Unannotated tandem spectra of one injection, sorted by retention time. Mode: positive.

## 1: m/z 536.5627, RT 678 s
LARGE (above 50% of base peak): 265.963, 284.294, 469.320 | MEDIUM (10-50%): 122.096, 132.985, 156.144, 170.056, 197.988, 227.950, 254.283, 262.110, 262.861, 298.317, 306.234, 315.165, 340.363, 397.678, 401.958, 420.389, 459.450, 467.285, 467.522, 470.340, 474.480, 503.317, 506.667, 507.294, 520.506, 533.286, 533.368, 533.460, 534.210, 534.336, 534.623, 534.840, 534.873

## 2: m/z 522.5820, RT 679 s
LARGE (above 50% of base peak): 480.515 | MEDIUM (10-50%): 184.892, 240.270, 270.316, 455.313, 481.517, 519.471, 519.559, 520.477, 520.571, 520.667 | SMALL (below 10%): 149.042, 175.957, 215.058, 254.285, 256.274, 268.296, 298.309, 311.203, 385.189, 385.944, 456.329, 456.837, 461.257, 463.294, 472.848, 475.453, 476.212, 483.348, 503.315, 519.273, 519.841

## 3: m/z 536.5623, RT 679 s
LARGE (above 50% of base peak): 265.962, 284.298, 534.476, 534.558, 534.596 | MEDIUM (10-50%): 129.992, 142.933, 164.074, 197.970, 207.118, 209.099, 226.969, 227.947, 240.268, 254.281, 261.917, 285.298, 297.305, 300.967, 328.197, 342.357, 362.927, 364.793, 404.914, 435.254, 454.800, 469.340, 470.333, 492.549, 494.446, 507.291, 516.210, 520.553, 533.369, 533.411, 534.512

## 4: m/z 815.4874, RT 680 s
LARGE (above 50% of base peak): 132.992, 134.987, 158.971, 184.141, 226.949, 270.981, 273.183, 293.204, 365.188, 386.151, 494.572, 502.515, 609.420, 703.662, 811.741, 812.675 | MEDIUM (10-50%): 150.126, 193.194, 200.947, 226.978, 256.955, 262.217, 300.970, 315.003, 333.206, 369.185, 406.883, 487.294, 496.422, 515.875, 579.896, 583.876, 605.755, 659.106, 662.621, 778.663

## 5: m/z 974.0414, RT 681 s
LARGE (above 50% of base peak): 494.565 | MEDIUM (10-50%): 226.954, 294.937, 362.928, 495.567, 702.859, 770.851, 906.839 | SMALL (below 10%): 180.142, 217.109, 336.926, 385.932, 404.907, 410.251, 415.784, 430.918, 468.932, 491.451, 493.876, 494.300, 496.572, 499.366, 509.158, 515.252, 535.293, 543.307, 556.219, 575.118, 577.512, 691.275, 707.681, 775.534, 837.575, 838.837, 904.614, 954.542

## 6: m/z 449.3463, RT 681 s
LARGE (above 50% of base peak): 127.036, 158.963, 228.271, 422.826, 446.283, 447.282 | MEDIUM (10-50%): 141.128, 149.021, 223.790, 226.947, 242.921, 243.941, 313.930, 317.208, 381.931, 385.264, 403.271, 432.261, 446.787, 447.230, 447.347, 447.391, 447.707

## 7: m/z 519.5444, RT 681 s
LARGE (above 50% of base peak): 240.266, 268.297, 270.316, 477.303, 517.377 | MEDIUM (10-50%): 107.970, 209.117, 219.102, 226.945, 231.089, 243.939, 246.979, 265.969, 296.343, 313.169, 318.936, 320.869, 337.165, 351.379, 379.295, 385.956, 406.145, 428.385, 431.459, 434.785, 448.499, 464.503, 480.522, 482.317, 485.276, 503.315, 516.391, 516.554, 517.300, 517.473, 517.508

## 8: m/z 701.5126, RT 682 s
LARGE (above 50% of base peak): 226.951, 430.916, 698.486, 698.986 | MEDIUM (10-50%): 158.962, 294.942, 362.924, 498.905, 566.888, 567.902, 634.415, 634.875, 699.406, 699.500 | SMALL (below 10%): 90.978, 150.157, 227.957, 265.969, 286.307, 306.897, 323.230, 411.324, 417.258, 464.276, 466.311, 499.897, 569.282, 614.338, 637.304, 669.467, 697.416, 699.580, 699.980

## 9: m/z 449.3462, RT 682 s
LARGE (above 50% of base peak): 149.022, 226.949, 251.169, 447.172, 447.228, 447.272 | MEDIUM (10-50%): 123.044, 207.104, 243.943, 247.001, 252.875, 275.161, 333.108, 357.294, 393.235, 400.319, 403.834, 404.286, 433.396, 446.284, 446.789, 447.109, 447.335, 447.379, 447.435

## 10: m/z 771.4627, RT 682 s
LARGE (above 50% of base peak): 226.952 | MEDIUM (10-50%): 158.964, 179.067, 197.976, 233.166, 249.164, 259.222, 292.139, 300.981, 362.926, 375.198, 430.911, 431.926, 469.920, 498.898, 519.385, 566.888, 611.939, 634.875, 644.655, 697.206, 755.617, 767.604, 769.458, 769.630, 769.673, 769.814 | SMALL (below 10%): 135.121, 201.164, 265.972, 320.862, 473.290, 519.326, 542.232, 571.292, 601.443

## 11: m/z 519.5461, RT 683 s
LARGE (above 50% of base peak): 240.267, 270.317, 517.368, 517.446, 517.542 | MEDIUM (10-50%): 121.949, 130.989, 231.795, 241.280, 253.870, 254.251, 265.969, 270.287, 282.893, 287.160, 290.261, 312.033, 317.906, 334.111, 345.350, 382.204, 415.240, 449.350, 454.173, 454.287, 455.298, 469.790, 476.117, 480.513, 485.287, 485.789, 516.468, 516.979, 517.214, 517.309

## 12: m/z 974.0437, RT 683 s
LARGE (above 50% of base peak): 494.568 | MEDIUM (10-50%): 226.953, 430.912, 495.570, 702.858 | SMALL (below 10%): 164.916, 185.137, 226.987, 265.965, 294.944, 313.169, 353.153, 362.926, 402.919, 434.329, 441.337, 463.299, 496.554, 529.210, 534.598, 563.839, 567.251, 568.931, 616.249, 634.439, 699.293, 750.533, 752.377, 838.825, 838.971, 840.350, 905.680, 906.817, 970.693, 971.535, 971.619

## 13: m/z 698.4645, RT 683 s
LARGE (above 50% of base peak): 226.951, 430.916 | MEDIUM (10-50%): 115.116, 158.967, 204.111, 269.208, 283.266, 285.137, 291.235, 311.165, 315.138, 318.300, 352.895, 487.330, 530.226, 533.862, 562.918, 563.518, 566.884, 608.394, 632.580, 634.407, 651.881, 654.496, 663.431, 664.444, 691.364, 694.465, 694.646, 694.843, 695.509, 696.388, 696.507, 696.631

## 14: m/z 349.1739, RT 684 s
LARGE (above 50% of base peak): 146.910, 160.139, 218.072, 265.964, 277.185, 304.257, 311.109, 347.099, 347.135, 347.164, 347.235

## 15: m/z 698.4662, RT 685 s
LARGE (above 50% of base peak): 226.952 | MEDIUM (10-50%): 158.965, 175.944, 181.079, 197.221, 227.960, 283.058, 284.266, 287.144, 294.936, 309.136, 339.158, 350.277, 362.925, 414.410, 429.181, 430.341, 430.914, 446.193, 457.335, 458.851, 546.821, 560.226, 566.885, 621.494, 625.907, 667.460, 669.455, 694.652, 696.515, 696.576

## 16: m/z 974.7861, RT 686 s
LARGE (above 50% of base peak): 494.565 | MEDIUM (10-50%): 158.965, 226.953, 265.963, 300.985, 362.924, 431.913, 441.293, 495.573, 529.399, 558.560, 566.891, 571.042, 615.366, 677.366, 738.496, 770.845, 906.829, 973.173 | SMALL (below 10%): 256.978, 311.162, 332.172, 334.360, 439.154, 455.309, 528.991, 546.300, 563.897, 712.573, 793.816, 838.837, 839.826, 870.667, 903.575, 950.939, 972.573

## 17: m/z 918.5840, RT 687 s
LARGE (above 50% of base peak): 537.224 | MEDIUM (10-50%): 167.191, 226.952, 243.943, 255.127, 430.913, 441.305, 447.913, 469.319, 495.569, 501.231, 503.238, 538.236, 564.226, 564.269, 565.243, 566.249, 579.250, 591.259, 593.277, 613.239, 614.248, 645.269, 646.271, 648.427, 915.583 | SMALL (below 10%): 200.953, 259.203, 273.137, 491.256, 594.275, 634.875, 639.292, 651.302, 871.564, 885.562

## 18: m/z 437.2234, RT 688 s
LARGE (above 50% of base peak): 161.029, 167.026, 188.988, 199.039, 207.130, 230.986, 253.873, 279.150, 322.851, 345.158, 357.140, 371.166, 392.280, 396.168, 434.283, 435.212, 435.383 | MEDIUM (10-50%): 300.966, 435.289

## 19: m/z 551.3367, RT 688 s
LARGE (above 50% of base peak): 194.097, 464.525, 481.260, 483.283, 548.580 | MEDIUM (10-50%): 130.157, 177.107, 184.890, 214.157, 239.271, 254.284, 255.286, 262.262, 282.277, 283.322, 284.297, 287.143, 299.154, 303.143, 313.173, 327.131, 331.171, 349.181, 351.140, 365.150, 461.253, 466.960, 470.350, 492.546, 506.575, 521.580, 548.302, 548.471, 549.298, 549.598, 549.812

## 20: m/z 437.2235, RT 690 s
LARGE (above 50% of base peak): 172.119, 184.888, 216.919, 231.059, 245.209, 259.078, 299.199, 302.980, 343.024, 363.149, 368.199, 369.235, 371.157, 434.288, 435.188, 435.226, 435.288, 435.393 | MEDIUM (10-50%): 227.950, 230.983, 379.915

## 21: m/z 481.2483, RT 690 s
LARGE (above 50% of base peak): 441.298 | MEDIUM (10-50%): 175.034, 192.101, 205.167, 226.948, 256.271, 275.164, 305.125, 312.187, 313.180, 314.153, 316.159, 345.162, 345.820, 349.937, 410.219, 411.233, 411.740, 412.079, 412.180, 417.026, 430.905, 433.288, 442.304, 457.300, 477.395, 478.282, 478.330, 478.393, 478.496, 479.206, 479.249, 479.294, 479.502

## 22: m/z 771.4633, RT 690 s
LARGE (above 50% of base peak): 226.953, 362.921, 430.912 | MEDIUM (10-50%): 90.976, 116.055, 124.119, 134.999, 155.117, 158.963, 173.077, 216.921, 223.094, 223.144, 227.959, 265.966, 323.226, 339.297, 349.163, 372.124, 470.929, 498.901, 533.255, 542.751, 560.842, 563.352, 566.891, 593.248, 635.877, 686.887, 701.843, 752.475, 768.509, 769.493, 769.552, 769.625, 769.706

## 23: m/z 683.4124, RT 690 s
LARGE (above 50% of base peak): 158.967, 295.191, 307.116, 338.207, 439.316, 494.593, 495.292, 547.989, 550.750, 593.282, 613.358, 615.834, 680.953, 681.895 | MEDIUM (10-50%): 135.004, 159.123, 189.051, 209.036, 226.954, 261.113, 287.147, 297.207, 379.927, 393.045, 408.950, 423.309, 430.071, 430.232, 494.841, 498.917, 595.062, 616.323, 640.887, 679.512, 680.554, 681.373

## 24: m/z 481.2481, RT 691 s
LARGE (above 50% of base peak): 441.405 | MEDIUM (10-50%): 149.057, 155.109, 159.004, 210.176, 227.006, 244.014, 246.923, 256.322, 273.121, 342.344, 344.303, 389.467, 397.283, 437.344, 439.309, 441.147, 442.407, 443.416, 478.429, 479.355, 479.391 | SMALL (below 10%): 107.992, 266.017, 267.174, 347.279, 377.366, 479.460

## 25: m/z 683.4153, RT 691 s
LARGE (above 50% of base peak): 101.058, 161.007, 185.127, 227.002, 272.056, 272.263, 284.332, 290.986, 528.198, 601.423, 613.492, 679.601, 679.652, 680.640, 681.554 | MEDIUM (10-50%): 135.036, 163.118, 212.157, 216.151, 229.176, 281.196, 336.894, 459.336, 467.365, 495.385, 551.495, 569.548, 615.035, 618.594, 637.745, 645.747, 651.073, 652.567, 679.804, 680.547, 681.737

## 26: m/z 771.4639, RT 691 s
LARGE (above 50% of base peak): 227.006 | MEDIUM (10-50%): 159.003, 163.154, 243.088, 269.783, 271.217, 363.011, 371.258, 375.404, 431.018, 460.087, 470.031, 495.688, 499.022, 500.033, 635.035, 647.108, 707.746, 767.715, 768.805, 768.924, 769.647, 769.844 | SMALL (below 10%): 108.104, 199.003, 215.145, 228.008, 239.151, 319.284, 437.917, 471.414, 508.006, 577.680, 597.111, 615.612, 636.032

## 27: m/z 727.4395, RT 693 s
LARGE (above 50% of base peak): 227.007, 473.396, 685.597, 686.603 | MEDIUM (10-50%): 159.004, 178.121, 179.113, 198.027, 228.204, 229.020, 247.264, 252.943, 286.208, 359.174, 363.009, 377.269, 380.353, 383.235, 388.967, 415.259, 428.418, 429.321, 433.389, 439.293, 447.373, 495.691, 508.500, 591.656, 605.148, 640.049, 643.695, 663.638, 685.692, 725.584, 725.635, 725.697

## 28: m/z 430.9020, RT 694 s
LARGE (above 50% of base peak): 226.953 | MEDIUM (10-50%): 158.965, 429.323 | SMALL (below 10%): 71.100, 104.884, 177.089, 235.033, 311.293, 319.232, 326.732, 361.142, 361.199, 362.931, 375.368, 388.372, 388.859, 415.254, 428.303, 429.184, 429.250, 429.381

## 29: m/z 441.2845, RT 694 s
LARGE (above 50% of base peak): 371.160, 438.238, 438.504, 439.509 | MEDIUM (10-50%): 161.032, 173.126, 305.000, 320.114, 341.199, 353.401, 365.158, 393.050, 425.285, 438.374, 439.248

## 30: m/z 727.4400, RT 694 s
LARGE (above 50% of base peak): 226.952, 473.291, 685.433, 686.444, 725.441, 725.637 | MEDIUM (10-50%): 134.099, 135.011, 173.118, 179.115, 228.188, 234.213, 272.254, 273.227, 275.154, 311.267, 313.194, 315.177, 317.205, 325.165, 342.962, 347.173, 402.708, 415.224, 433.334, 450.351, 470.921, 592.830, 595.864, 615.346, 657.374, 658.365, 661.367, 675.595, 687.435, 725.483

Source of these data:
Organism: Cyanobacteria
Instrument: maXis
Preparation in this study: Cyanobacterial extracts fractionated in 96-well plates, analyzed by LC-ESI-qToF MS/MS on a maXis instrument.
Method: LC-ESI-qToF MS/MS, maXis
Title: Cyanobacteria
